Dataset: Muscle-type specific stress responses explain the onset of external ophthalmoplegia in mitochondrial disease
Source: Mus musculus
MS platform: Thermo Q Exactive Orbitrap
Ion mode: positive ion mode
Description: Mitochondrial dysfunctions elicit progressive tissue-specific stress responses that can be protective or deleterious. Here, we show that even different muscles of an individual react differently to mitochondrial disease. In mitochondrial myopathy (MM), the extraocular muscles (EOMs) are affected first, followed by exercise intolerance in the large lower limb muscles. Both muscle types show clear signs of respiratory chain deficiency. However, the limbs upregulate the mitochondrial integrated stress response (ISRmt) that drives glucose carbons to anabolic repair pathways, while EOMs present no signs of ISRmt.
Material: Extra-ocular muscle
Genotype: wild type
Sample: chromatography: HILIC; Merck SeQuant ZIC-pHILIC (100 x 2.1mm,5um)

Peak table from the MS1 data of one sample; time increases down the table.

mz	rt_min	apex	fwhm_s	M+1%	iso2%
158.081	4.69	3.5e5	51	-	-
181.053	4.69	2.9e5	13	-	-
253.118	4.69	1.5e5	32	-	-
118.082	4.69	1.4e5	14	-	-
186.076	4.69	1.3e5	28	-	-
248.113	4.69	1.3e5	15	-	-
91.053	4.69	1.2e5	52	-	-
92.016	4.71	5.1e5	11	-	-
249.144	4.71	1.8e5	16	-	-
75.055	4.71	1.6e5	13	-	-
187.054	4.73	1.7e5	16	-	-
320.243	4.75	6.6e5	28	-	-
137.046	4.75	1.7e5	22	-	-
241.143	4.75	1.3e5	25	-	-
284.162	4.75	1.2e5	21	-	-
258.074	4.77	1.0e6	28	12	-
130.123	4.77	5.2e5	27	-	-
90.055	4.77	5.0e5	31	-	-
171.149	4.77	3.8e5	86	-	-
311.106	4.77	2.7e5	14	-	-
98.023	4.77	1.3e5	8	-	-
242.100	4.79	2.6e6	27	12	-
158.154	4.79	5.9e5	59	-	-
266.139	4.79	3.1e5	19	-	-
245.149	4.79	1.9e5	40	-	-
353.352	4.79	1.3e5	17	-	-
461.210	4.81	4.7e5	19	-	-
113.071	4.81	1.7e5	23	-	-
85.028	4.81	1.5e5	6	-	-
320.145	4.81	1.4e5	23	-	-
204.087	4.81	1.2e5	27	-	-
144.982	4.83	1.5e6	19	-	-
144.138	4.83	1.4e6	7	-	-
203.111	4.83	3.6e5	26	-	-
59.063	4.83	2.3e5	6	-	-
137.081	4.83	1.7e5	16	-	-
184.097	4.85	2.0e6	23	-	-
221.116	4.85	3.2e5	20	-	-
217.107	4.85	2.5e5	26	-	-
86.060	4.85	2.0e5	5	-	-
98.024	4.85	1.7e5	12	-	-
401.114	4.85	1.7e5	22	-	-
265.176	4.85	1.4e5	19	-	-
313.175	4.85	1.2e5	41	-	-
169.086	4.85	1.2e5	59	-	-
220.031	4.85	1.2e5	19	-	-
134.027	4.87	2.2e6	15	5	-
323.181	4.87	6.1e5	20	-	-
311.127	4.87	2.7e5	22	-	-
59.073	4.87	1.8e5	46	-	-
73.065	4.87	1.6e5	35	-	-
236.113	4.87	1.6e5	17	-	-
191.048	4.87	1.6e5	12	-	-
88.022	4.87	1.6e5	15	-	-
391.284	4.87	1.2e5	28	-	-
406.202	4.89	2.7e6	202	-	-
90.055	4.89	6.3e5	27	-	-
278.171	4.89	6.1e5	21	-	-
163.133	4.89	5.5e5	87	-	-
175.108	4.89	1.8e5	22	-	-
229.096	4.89	1.8e5	16	-	-
144.982	4.91	1.3e6	66	-	-
232.145	4.91	4.6e5	12	-	-
329.005	4.91	3.4e5	69	-	-
60.056	4.91	2.9e5	57	-	-
185.100	4.91	2.5e5	23	-	-
304.285	4.91	1.6e5	12	-	-
179.074	4.91	1.4e5	19	-	-
159.076	4.91	1.2e5	31	-	-
304.175	4.91	1.2e5	13	-	-
232.118	4.91	1.2e5	13	-	-
144.138	4.92	2.4e6	8	-	-
110.060	4.92	3.3e5	15	-	-
98.060	4.92	1.3e5	12	-	-
58.065	4.94	4.1e5	22	-	-
284.331	4.94	2.5e5	34	-	-
220.132	4.94	2.5e5	20	-	-
240.102	4.94	2.1e5	16	-	-
118.123	4.94	1.6e5	6	-	-
304.323	4.94	1.4e5	16	-	-
306.307	4.96	1.0e6	34	8	-
402.358	4.96	3.2e5	27	-	-
233.152	4.96	3.0e5	12	-	-
232.170	4.96	2.7e5	13	-	-
85.028	4.96	2.5e5	7	-	-
304.281	4.96	2.5e5	29	-	-
150.077	4.96	1.7e5	10	-	-
173.081	4.98	4.4e5	20	-	-
250.051	4.98	2.8e5	37	-	-
91.054	4.98	2.8e5	34	-	-
204.187	4.98	1.3e5	9	-	-
151.062	4.98	1.2e5	9	-	-
144.066	5.00	4.1e5	62	-	-
220.129	5.00	3.2e5	5	-	-
127.087	5.00	1.4e5	15	-	-
377.236	5.00	1.2e5	23	-	-
158.092	5.02	2.0e5	16	-	-
312.130	5.02	1.4e5	21	-	-
194.085	5.04	1.3e6	44	-	-
132.066	5.04	4.5e5	49	-	-
